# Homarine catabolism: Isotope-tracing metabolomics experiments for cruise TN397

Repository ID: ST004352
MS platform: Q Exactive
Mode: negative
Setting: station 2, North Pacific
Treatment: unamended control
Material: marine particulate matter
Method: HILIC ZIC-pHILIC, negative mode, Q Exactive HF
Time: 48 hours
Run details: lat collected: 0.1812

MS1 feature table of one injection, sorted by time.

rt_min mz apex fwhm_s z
5.99 107.060 6.9e4 18 -
5.99 197.083 6.0e4 7 -
5.99 132.019 5.9e4 12 -
5.99 152.082 5.5e4 8 -
5.99 175.098 5.4e4 15 -
6.00 116.034 6.5e4 20 -
6.00 85.003 5.4e4 9 -
6.02 214.039 9.9e4 16 -
6.02 93.972 7.0e4 17 -
6.02 96.019 6.5e4 42 -
6.02 215.104 5.9e4 21 -
6.03 96.976 3.9e5 182 -
6.03 61.043 6.1e4 5 -
6.03 126.066 5.5e4 14 -
6.03 182.046 5.4e4 11 -
6.03 226.929 5.2e4 25 -
6.05 171.138 6.3e4 33 -
6.05 78.966 5.8e4 13 -
6.05 112.014 5.6e4 22 -
6.06 78.918 6.7e4 9 -
6.06 105.982 6.5e4 6 -
6.06 124.059 5.9e4 22 -
6.06 157.011 5.4e4 23 -
6.08 152.038 2.4e5 17 -
6.08 214.080 8.5e4 52 -
6.08 141.030 8.5e4 30 -
6.09 61.001 2.5e5 7 -
6.09 221.154 7.0e4 20 -
6.09 129.055 5.4e4 12 -
6.11 61.016 6.4e5 6 -
6.11 92.025 6.4e5 7 -
6.11 159.077 2.5e5 37 -
6.11 248.766 9.4e4 5 -
6.11 78.985 8.5e4 20 -
6.17 213.089 1.2e5 13 -
6.17 114.935 1.1e5 37 -
6.17 336.327 9.4e4 46 -
6.17 96.044 7.9e4 37 -
6.17 143.035 7.9e4 16 -
6.17 146.046 7.3e4 5 -
6.17 134.054 6.1e4 18 -
6.17 191.057 5.5e4 11 -
6.20 82.960 7.3e4 8 -
6.20 119.034 7.0e4 11 -
6.22 237.124 4.2e5 282 -
6.22 61.004 1.0e5 17 -
6.22 61.027 9.0e4 7 -
6.22 117.091 6.5e4 26 -
6.23 92.049 1.4e5 29 -
6.23 473.283 6.0e4 6 -
6.26 136.039 6.3e5 22 1
6.26 169.051 8.1e4 20 -
6.29 172.007 3.5e5 17 -
6.29 147.030 8.3e4 14 -
6.29 196.062 8.2e4 32 -
6.29 122.024 8.2e4 28 -
6.29 178.073 7.1e4 9 -
6.29 230.114 6.9e4 28 -
6.29 227.105 5.1e4 7 -
6.32 199.037 4.7e5 48 -
6.32 251.079 3.0e5 33 -
6.32 179.057 1.3e5 9 -
6.32 134.046 1.2e5 26 -
6.32 117.019 1.1e5 9 -
6.32 101.034 6.4e4 26 -
6.32 93.020 6.3e4 14 -
6.32 149.054 6.0e4 14 -
6.32 192.089 5.8e4 12 -
6.32 96.019 5.8e4 15 -
6.32 223.073 5.3e4 8 -
6.34 122.035 5.8e5 20 -
6.34 84.019 2.5e5 9 -
6.34 104.024 1.8e5 12 -
6.34 125.035 1.8e5 6 -
6.34 72.992 1.2e5 29 -
6.34 178.061 7.9e4 10 -
6.34 228.089 6.6e4 31 -
6.34 139.062 6.6e4 35 -
6.34 215.104 6.4e4 14 -
6.34 164.071 5.9e4 33 -
6.34 61.005 5.3e4 8 -
6.36 94.003 8.8e4 27 -
6.36 154.061 7.4e4 10 -
6.36 126.066 7.2e4 20 -
6.36 115.014 5.0e4 14 -
6.37 110.071 6.1e4 14 -
6.39 61.036 1.3e5 33 -
6.39 105.982 6.5e4 9 -
6.39 107.060 6.0e4 10 -
6.40 76.987 3.7e5 12 -
6.40 82.960 6.1e4 6 -
6.42 117.055 6.2e4 9 -
6.43 306.058 9.6e4 11 -
6.43 112.022 5.5e4 21 -
6.43 200.057 5.2e4 17 -
6.45 293.176 7.9e4 15 -
6.45 226.926 5.5e4 13 -
6.46 78.918 5.2e4 16 -
6.48 119.035 9.1e4 18 -
6.48 94.931 5.7e4 13 -
6.48 249.177 5.0e4 10 -
6.49 61.027 1.2e5 29 -
6.51 106.980 2.6e5 16 -
6.51 76.003 1.5e5 31 -
6.51 61.036 1.3e5 15 -
6.52 77.968 5.9e4 21 -
6.54 79.956 3.5e5 51 -
6.54 85.028 3.3e5 79 -
6.54 137.071 5.1e4 5 -
6.55 125.990 1.7e5 22 -
6.55 250.990 5.3e4 6 -
6.57 89.023 5.2e5 16 -
6.57 108.039 1.8e5 9 -
6.57 110.024 8.8e4 22 -
6.57 191.057 5.7e4 16 -
6.58 214.080 1.1e5 63 -
6.60 369.061 5.6e5 18 1
6.60 159.029 1.7e5 24 -
6.60 109.941 6.7e4 69 -
6.60 180.077 5.0e4 7 -
6.62 129.038 5.0e5 22 -
6.62 336.079 1.1e5 52 -
6.62 187.073 6.9e4 6 -
6.62 221.154 6.3e4 7 -
6.62 293.176 5.3e4 8 -
6.63 213.089 1.1e5 24 -
6.63 117.020 1.1e5 25 -
6.63 134.059 9.2e4 28 -
6.63 158.071 9.0e4 29 -
6.63 116.034 5.8e4 8 -
6.65 244.066 1.1e5 23 -
6.66 122.975 8.7e4 60 -
6.66 211.073 8.1e4 14 -
6.66 201.078 7.4e4 5 -
6.66 243.100 6.6e4 7 -
6.66 249.178 6.4e4 9 -
6.66 125.063 5.3e4 17 -
6.68 82.960 7.3e4 16 -
6.68 139.937 6.6e4 12 -
6.71 211.912 7.0e4 18 -
6.71 127.958 5.3e4 5 -
6.72 248.766 8.7e4 27 -
6.72 79.029 7.7e4 26 -
6.72 94.931 7.3e4 13 -
6.72 100.003 6.6e4 59 -
6.72 95.028 5.1e4 7 -
6.72 150.016 5.1e4 11 -
6.75 157.011 6.3e4 26 -
6.75 200.057 6.2e4 9 -
6.75 114.055 5.7e4 5 -
6.77 101.034 6.5e4 24 -
6.78 121.051 5.7e5 8 -
6.78 103.039 1.1e5 20 -
6.78 196.062 6.6e4 12 -
6.78 187.073 6.1e4 10 -
6.78 117.045 5.7e4 14 -
6.78 169.051 5.2e4 11 -
6.80 225.089 9.5e4 7 -
6.80 239.106 7.2e4 19 -
6.80 176.082 5.5e4 10 -
6.81 61.011 9.0e4 8 -
6.81 84.044 6.0e4 6 -
6.83 63.999 1.1e5 195 -
6.83 213.089 8.1e4 12 -
6.87 109.005 1.2e5 22 -
6.87 117.091 5.1e4 15 -
6.90 131.090 2.3e5 19 -
6.90 201.078 9.0e4 15 -
6.90 228.088 6.2e4 15 -
6.92 139.016 5.7e5 23 -
6.92 126.030 6.7e4 38 -
6.92 125.071 5.6e4 5 -
6.92 178.061 5.5e4 11 -
6.92 226.922 5.4e4 16 -
6.92 99.055 5.4e4 15 -
6.93 100.003 5.9e4 46 -
6.93 116.933 5.5e4 15 -
6.93 139.937 5.2e4 9 -
6.96 189.088 1.3e5 18 -
6.98 148.043 5.9e5 21 -
6.98 213.073 1.1e5 8 -
6.98 293.176 5.0e4 6 -
7.01 61.002 3.7e5 8 -
7.02 110.071 6.5e4 7 -
7.02 93.020 5.8e4 6 -
7.06 213.089 8.0e4 9 -
7.06 125.071 5.6e4 7 -
7.06 188.057 5.6e4 8 -
7.06 169.051 5.4e4 7 -
7.06 132.019 5.2e4 7 -
7.06 146.972 5.1e4 6 -
7.07 129.055 6.7e4 57 -
7.09 61.998 1.4e5 89 -
7.09 248.766 8.0e4 16 -
7.09 164.046 7.4e4 24 -
7.09 201.089 6.0e4 17 -
7.10 272.972 6.6e4 16 -
7.13 154.086 8.0e4 37 -
7.15 61.027 1.2e5 31 -
7.15 170.996 1.1e5 19 -
7.15 82.960 7.0e4 21 -
7.16 61.036 1.2e5 15 -
7.18 298.957 1.3e5 19 -
7.18 249.178 6.1e4 7 -
7.19 158.071 7.4e4 10 -
7.21 162.041 3.0e5 26 -
7.21 108.056 2.1e5 11 -
7.21 179.057 9.2e4 4 -
7.21 174.067 7.1e4 35 -
7.21 149.082 6.5e4 5 -
7.22 96.984 1.2e5 80 -
7.22 112.051 9.8e4 17 -
7.22 204.088 8.0e4 30 -
7.22 137.046 7.0e4 4 -
7.22 79.029 6.8e4 12 -
7.22 239.106 6.4e4 27 -
7.22 101.034 5.6e4 15 -
7.22 213.089 5.6e4 7 -
7.24 61.017 4.6e5 5 -
7.24 172.957 1.5e5 38 -
7.24 139.937 6.5e4 10 -
7.25 146.045 1.2e5 15 -
7.25 77.968 7.0e4 50 -
7.25 78.966 6.5e4 45 -
7.27 188.057 5.6e4 11 -
7.28 61.005 8.0e4 17 -
7.28 267.099 5.4e4 8 -
7.30 156.056 6.9e4 32 -
7.30 93.028 5.5e4 20 -
7.31 142.040 5.9e4 8 -
7.33 226.083 1.5e5 14 -
7.33 168.049 1.4e5 75 -
7.33 119.035 8.0e4 9 -
7.34 96.976 4.1e5 11 -
7.34 82.960 6.6e4 7 -
7.36 213.073 9.8e4 9 -
7.36 61.011 5.1e4 18 -
7.37 61.001 3.8e5 24 -
7.37 471.943 9.2e4 23 -
7.42 96.976 3.6e5 4 -
7.42 165.019 7.2e4 30 -
7.45 61.004 1.1e5 10 -
7.49 131.035 6.5e5 11 -
7.49 148.051 6.2e5 5 -
7.49 130.040 6.0e5 10 -
7.49 107.043 5.7e5 23 -
7.49 150.066 4.7e5 5 -
7.49 95.024 4.6e5 15 -
7.49 110.035 4.5e5 24 -
7.49 157.051 4.3e5 14 -
7.49 89.023 4.1e5 66 -
7.49 90.009 3.4e5 15 -
7.49 93.008 3.1e5 11 -
7.49 96.056 3.1e5 6 -
7.49 177.078 2.9e5 5 -
7.49 135.067 2.9e5 5 -
7.49 96.959 2.9e5 5 -
7.49 160.062 2.7e5 5 -
7.49 149.046 2.4e5 10 -
7.49 146.071 2.1e5 8 -
7.49 189.078 2.0e5 6 -
7.49 119.024 1.9e5 5 -
7.49 283.130 1.7e5 20 -
7.49 200.094 1.6e5 5 -
7.49 198.078 1.6e5 7 -
7.49 84.027 1.6e5 4 -
7.49 161.046 1.5e5 7 -
7.49 135.055 1.5e5 20 -
7.49 146.035 1.4e5 5 -
7.49 120.019 1.3e5 5 -
7.49 119.060 1.3e5 16 -
7.49 164.046 1.3e5 8 -
7.49 140.046 1.2e5 10 -
7.49 158.046 1.2e5 8 -
7.49 151.062 1.1e5 8 -
7.49 138.030 9.6e4 12 -
7.49 210.078 9.4e4 18 -
7.49 122.071 9.4e4 26 -
7.49 112.039 9.1e4 6 -
7.49 188.057 9.0e4 13 -
7.49 174.067 8.7e4 16 -
7.49 103.039 7.1e4 26 -
7.49 248.767 7.0e4 9 -
7.49 73.016 6.4e4 15 -
7.49 199.073 6.4e4 12 -
7.49 93.045 6.2e4 24 -
7.49 169.051 5.2e4 8 -
7.49 204.088 5.2e4 4 -
7.51 118.040 6.0e5 7 -
7.51 66.008 5.9e5 5 -
7.51 122.035 5.5e5 5 -
7.51 163.062 4.8e5 11 -
7.51 147.067 4.4e5 11 -
7.51 175.062 3.5e5 5 -
7.51 171.067 3.5e5 18 -
7.51 108.056 2.9e5 5 -
7.51 162.066 2.7e5 5 -
7.51 186.078 2.5e5 9 -
7.51 84.019 2.3e5 5 -
7.51 172.062 2.3e5 6 -
7.51 173.083 2.2e5 5 -
7.51 167.057 1.9e5 115 -
7.51 121.040 1.8e5 14 -
7.51 179.057 1.8e5 4 -
7.51 133.040 1.7e5 5 -
7.51 202.073 1.7e5 5 -
7.51 174.078 1.5e5 5 -
7.51 184.062 1.4e5 5 -
7.51 187.062 1.4e5 9 -
7.51 178.062 1.3e5 6 -
7.51 216.089 1.2e5 6 -
7.51 98.035 1.1e5 9 -
7.51 137.046 1.0e5 22 -
7.51 112.050 9.9e4 7 -
7.51 191.093 9.4e4 9 -
7.51 115.050 8.4e4 5 -
7.51 110.024 7.6e4 9 -
7.51 200.057 7.6e4 4 -
7.51 203.093 7.3e4 11 -
7.51 110.071 7.1e4 5 -
7.51 142.040 6.7e4 25 -
7.51 151.051 5.9e4 7 -
7.51 211.073 5.5e4 6 -
7.51 124.059 5.2e4 4 -
7.52 117.020 1.4e5 8 -
7.52 76.003 1.2e5 59 -
7.52 79.029 1.0e5 16 -
7.52 201.078 7.9e4 14 -
7.52 84.044 7.7e4 13 -
7.52 150.030 5.8e4 10 -
7.52 243.100 5.1e4 6 -
7.57 235.911 5.4e5 9 -
7.57 233.913 2.7e5 9 -
7.57 237.909 2.5e5 10 -
7.58 203.082 4.1e5 20 -
7.58 139.937 5.8e4 16 -
7.60 89.013 2.3e5 14 -
7.60 116.024 1.8e5 15 -
7.60 213.089 9.6e4 9 -
7.60 237.089 6.3e4 14 -
7.60 117.045 5.1e4 15 -
7.61 185.021 1.1e5 17 -
7.63 207.961 7.9e4 7 -
7.66 292.005 1.0e5 23 -
7.66 77.968 6.8e4 68 -
7.67 184.822 1.0e5 11 -
7.69 155.082 1.2e5 15 -
7.69 225.089 1.2e5 18 -
7.69 115.050 7.1e4 13 -
7.70 61.037 1.1e5 8 -
7.70 88.003 1.0e5 65 -
7.70 180.826 9.7e4 18 -
7.73 84.008 2.3e5 304 -
7.73 104.024 1.2e5 7 -
7.73 179.057 9.5e4 11 -
7.73 258.099 9.1e4 16 -
7.73 123.019 7.2e4 8 -
7.73 218.896 6.4e4 9 -
7.73 226.917 6.3e4 6 -
7.75 97.040 2.7e5 6 -
7.75 94.913 1.3e5 37 -
7.75 84.019 1.1e5 7 -
7.75 80.955 8.4e4 8 -
7.75 100.003 6.3e4 6 -
7.77 254.882 3.6e5 16 -
7.77 80.877 2.2e5 24 -
7.77 78.881 1.9e5 26 -
7.77 180.841 1.8e5 47 -
7.77 78.954 1.1e5 31 -
7.77 290.007 1.1e5 19 -
7.78 252.884 3.3e5 12 -
7.78 182.824 1.7e5 16 -
7.80 152.001 1.1e5 50 -
7.81 96.056 1.9e5 18 -
7.81 80.929 1.3e5 32 -
7.81 202.073 9.3e4 15 -
7.81 84.044 8.8e4 11 -
7.86 303.681 1.3e5 52 -
7.86 98.035 9.7e4 18 -
7.86 95.975 7.5e4 10 -
7.87 61.002 3.0e5 6 -
7.87 61.998 1.6e5 58 -
7.87 154.086 6.4e4 25 -
7.87 117.091 6.4e4 22 -
7.89 76.987 2.3e5 15 -
7.89 84.019 1.3e5 13 -
7.89 120.019 6.6e4 34 -
7.90 107.024 2.4e5 6 -
7.90 80.953 1.4e5 31 -
7.90 173.046 1.1e5 9 -
7.90 214.080 1.0e5 45 -
7.90 146.035 9.4e4 7 -
7.90 216.099 8.1e4 6 -
7.90 110.024 6.3e4 8 -
7.90 211.912 5.6e4 7 -
7.92 61.017 6.3e5 22 -
7.92 303.886 2.9e5 5 -
7.92 301.889 2.3e5 11 -
7.92 100.984 1.2e5 39 -
7.92 175.072 7.3e4 17 -
